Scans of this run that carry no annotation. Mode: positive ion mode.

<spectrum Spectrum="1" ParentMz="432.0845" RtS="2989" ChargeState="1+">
<masses>341.109 342.004 343.029 344.002 362.063</masses>
<heights>27 205 429 1000 40</heights>
</spectrum>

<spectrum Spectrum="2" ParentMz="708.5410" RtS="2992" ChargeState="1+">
<masses>125.000 184.073 185.077 186.077</masses>
<heights>25 1000 249 107</heights>
</spectrum>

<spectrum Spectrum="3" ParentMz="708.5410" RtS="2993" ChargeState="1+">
<masses>183.996 184.981 185.991</masses>
<heights>1000 344 150</heights>
</spectrum>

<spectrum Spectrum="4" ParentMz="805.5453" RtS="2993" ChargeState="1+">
<masses>95.086 125.000 138.965 175.191 184.073 185.076 185.135 283.729 341.008 341.306 343.001 372.125 419.693 488.335 496.581 651.528</masses>
<heights>50 24 21 23 1000 138 24 23 29 45 32 20 24 23 21 143</heights>
</spectrum>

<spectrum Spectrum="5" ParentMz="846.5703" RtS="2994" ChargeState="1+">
<masses>90.068 96.112 99.069 121.869 150.990 184.073 185.078 288.986 300.200 300.221 311.951 326.979 341.003 427.028 487.240 528.510 536.008 544.990 582.109 651.522 698.639 797.052</masses>
<heights>58 54 64 69 75 1000 90 66 61 56 72 100 188 58 66 66 63 80 68 166 78 66</heights>
</spectrum>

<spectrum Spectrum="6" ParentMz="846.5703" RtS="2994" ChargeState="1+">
<masses>183.998 198.064 341.133 361.791 402.319 411.270 412.247 460.179 475.547 520.441 536.640 564.250 603.689 651.604 661.516 692.563 709.646 741.842 748.668 755.220 759.508 786.892 788.640 798.488 802.509 811.323 812.703 828.639</masses>
<heights>111 70 249 73 85 93 72 111 114 101 131 152 162 216 194 297 116 164 1000 115 197 61 339 126 128 115 167 926</heights>
</spectrum>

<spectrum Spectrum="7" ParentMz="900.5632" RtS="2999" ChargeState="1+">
<masses>443.091 462.690 496.527 527.378 528.354 529.041 572.363 576.323 618.183 660.810 666.696 715.569 716.352 746.716 802.471 803.552 812.502 813.481 814.696 882.518</masses>
<heights>35 95 30 39 146 20 42 71 30 75 44 1000 25 51 98 101 102 252 34 32</heights>
</spectrum>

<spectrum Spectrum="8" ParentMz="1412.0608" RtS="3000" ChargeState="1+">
<masses>706.575 707.545 720.562 721.567 889.629 890.609 1353.975</masses>
<heights>1000 558 158 86 57 50 28</heights>
</spectrum>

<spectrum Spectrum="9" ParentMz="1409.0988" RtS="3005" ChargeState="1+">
<masses>703.684 704.750 706.659 717.699 720.622 830.681 889.583 890.305</masses>
<heights>512 23 709 52 83 29 1000 21</heights>
</spectrum>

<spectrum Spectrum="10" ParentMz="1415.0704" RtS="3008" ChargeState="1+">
<masses>706.605 707.569 708.556 709.558 720.591 721.598 722.596 723.536 793.703 889.771 890.622 891.595 892.626 1355.025 1356.121</masses>
<heights>447 947 1000 379 57 159 156 36 24 23 30 79 51 23 67</heights>
</spectrum>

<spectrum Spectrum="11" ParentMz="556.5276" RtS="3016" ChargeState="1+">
<masses>197.027 279.144 361.280 406.375 499.364 500.243 501.440 511.778 534.210 538.699 556.521</masses>
<heights>19 12 63 32 107 100 81 105 35 115 1000</heights>
</spectrum>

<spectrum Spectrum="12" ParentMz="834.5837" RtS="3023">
<masses>184.059 185.108 186.111 208.124 357.088 429.177 444.279 496.656 507.168 530.298 550.279 551.296 568.258 649.568 651.605 652.580 665.861 692.656 736.699 737.505 747.576 788.279 816.647</masses>
<heights>933 348 38 191 126 71 90 105 40 114 38 81 133 1000 62 212 88 46 425 40 54 65 102</heights>
</spectrum>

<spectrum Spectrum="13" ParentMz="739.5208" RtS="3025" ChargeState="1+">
<masses>267.261 293.257 371.401 385.422 386.308 398.307 399.414 410.353 418.352 426.298 454.307 455.325 472.413 558.686 576.554 632.690 647.563 649.507 651.573 653.522 694.667 695.695 703.917 710.727 711.842 712.709 720.627 721.713</masses>
<heights>277 505 231 559 520 296 403 681 220 328 490 546 225 234 194 191 202 269 395 245 1000 749 222 900 544 391 222 237</heights>
</spectrum>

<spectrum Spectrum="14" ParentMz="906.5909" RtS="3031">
<masses>221.136 283.902 355.024 429.088 479.396 511.283 525.536 547.032 550.435 551.463 577.607 581.246 591.791 627.753 649.436 651.977 699.784 721.747 722.709 819.615 845.151 845.762 846.596 847.734 856.605 857.546 887.978 888.732</masses>
<heights>113 230 421 357 135 147 262 275 131 151 281 136 264 520 295 435 207 679 382 1000 460 168 240 500 174 205 197 148</heights>
</spectrum>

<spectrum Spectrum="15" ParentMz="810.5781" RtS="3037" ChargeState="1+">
<masses>184.059 184.986 186.053 187.047 207.966 335.193 522.538 570.388 571.572 603.713 625.502 669.346 712.515 716.824 723.524 732.606 782.691 792.684 793.440</masses>
<heights>1000 483 544 107 64 26 26 21 37 48 165 145 143 22 121 62 27 23 40</heights>
</spectrum>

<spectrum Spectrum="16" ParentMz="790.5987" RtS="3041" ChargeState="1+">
<masses>91.054 95.086 96.126 105.069 144.059 155.852 159.066 184.073 271.943 292.298 341.304 439.233 463.392 469.138 552.064 605.546 649.517 651.542 675.090 685.629 692.551 697.755</masses>
<heights>48 46 36 50 32 46 32 1000 41 42 156 33 38 43 42 80 86 86 38 36 235 37</heights>
</spectrum>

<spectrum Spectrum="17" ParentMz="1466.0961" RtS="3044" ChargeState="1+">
<masses>732.614 733.577 734.551 746.606 747.617 748.626 915.682 916.644 917.653 1406.084 1407.175</masses>
<heights>765 1000 353 104 157 46 40 64 25 23 29</heights>
</spectrum>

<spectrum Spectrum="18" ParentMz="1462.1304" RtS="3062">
<masses>711.645 729.648 730.630 732.590 733.576 743.680 746.627 747.708 835.689 915.613 916.625</masses>
<heights>23 567 253 771 318 42 66 47 22 1000 410</heights>
</spectrum>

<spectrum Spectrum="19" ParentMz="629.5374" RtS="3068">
<masses>132.066 145.110 185.169 187.165 190.002 242.212 246.294 253.245 269.266 271.243 287.333 340.353 341.282 342.355 343.317 344.235 396.330</masses>
<heights>21 27 33 45 33 30 54 22 76 47 31 24 586 1000 518 68 27</heights>
</spectrum>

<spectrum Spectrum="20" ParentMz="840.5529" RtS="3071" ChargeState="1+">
<masses>183.956 218.111 341.214 343.293 357.181 456.369 529.083 624.418 627.542 653.615 654.602 655.659 657.505 660.625 668.552 671.566 699.532 701.761 703.656 737.705 742.795 760.792 781.443 784.510 797.817 822.763 823.783</masses>
<heights>50 35 22 24 23 32 32 51 38 219 54 1000 211 32 35 27 157 27 119 35 96 32 253 27 25 48 28</heights>
</spectrum>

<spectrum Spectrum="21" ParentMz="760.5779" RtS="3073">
<masses>184.068 184.986 344.828 432.441 475.695 505.123 623.570 662.203 663.536 672.442 673.569 674.598 691.870 701.687 725.036 742.546</masses>
<heights>1000 30 105 82 67 144 65 114 137 84 910 278 139 59 56 135</heights>
</spectrum>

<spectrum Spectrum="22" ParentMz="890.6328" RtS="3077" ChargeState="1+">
<masses>398.326 504.431 627.611 651.687 671.497 705.481 707.472 708.519 736.447 757.724 831.443 832.486 870.778 872.624</masses>
<heights>30 23 42 26 24 64 1000 103 33 33 438 94 27 70</heights>
</spectrum>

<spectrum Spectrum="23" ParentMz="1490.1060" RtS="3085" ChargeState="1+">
<masses>707.571 732.601 746.575 758.585 772.665 915.617 941.718 1431.125</masses>
<heights>20 944 111 1000 151 60 62 65</heights>
</spectrum>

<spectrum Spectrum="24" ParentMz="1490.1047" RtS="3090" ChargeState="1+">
<masses>98.984 125.000 184.073 185.077</masses>
<heights>35 100 1000 103</heights>
</spectrum>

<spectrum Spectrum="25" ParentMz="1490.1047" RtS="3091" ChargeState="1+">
<masses>732.578 733.577 734.680 746.962 747.616 758.608 759.672 760.567 772.714 773.759 915.606 941.795 942.719 1432.202</masses>
<heights>908 764 113 79 128 977 1000 198 205 184 23 65 129 82</heights>
</spectrum>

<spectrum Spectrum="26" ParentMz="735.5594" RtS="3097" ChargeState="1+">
<masses>125.000 184.073 185.077 186.077 187.081</masses>
<heights>36 1000 331 237 31</heights>
</spectrum>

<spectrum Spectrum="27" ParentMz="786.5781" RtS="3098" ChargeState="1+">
<masses>125.000 184.073 185.076 186.077 187.081</masses>
<heights>32 1000 415 404 85</heights>
</spectrum>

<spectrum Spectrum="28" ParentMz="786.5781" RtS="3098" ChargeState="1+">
<masses>183.979 185.046 186.032 187.119 188.065 225.059 494.351 499.495</masses>
<heights>1000 235 572 67 117 36 67 136</heights>
</spectrum>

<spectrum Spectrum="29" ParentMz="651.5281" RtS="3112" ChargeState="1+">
<masses>142.958 145.045 154.988 156.970 159.008 161.002 169.024 171.006 173.057 183.118 185.110 187.058 195.007 197.051 199.065 201.148 209.070 211.128 213.129 225.106 227.079 239.133 267.159 293.160 311.233 325.252 341.271 367.251</masses>
<heights>63 52 56 58 69 57 103 107 61 103 77 59 52 85 70 73 66 67 75 52 51 79 93 77 75 52 1000 171</heights>
</spectrum>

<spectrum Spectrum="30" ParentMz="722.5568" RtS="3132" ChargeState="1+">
<masses>184.073 185.057 185.997 321.369 353.319 497.145 576.805 598.652</masses>
<heights>1000 163 199 23 45 39 88 120</heights>
</spectrum>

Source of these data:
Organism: Mus musculus
MS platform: LTQ Orbitrap Velos
Preparation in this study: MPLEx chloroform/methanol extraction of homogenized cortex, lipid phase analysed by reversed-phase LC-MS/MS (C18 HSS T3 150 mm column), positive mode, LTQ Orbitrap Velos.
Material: brain cortex
Treatment: wild-type West Nile virus
Strain: C57BL/6J
Time: 2 days
Extract: MPLEx chloroform/methanol, lipid phase
Method: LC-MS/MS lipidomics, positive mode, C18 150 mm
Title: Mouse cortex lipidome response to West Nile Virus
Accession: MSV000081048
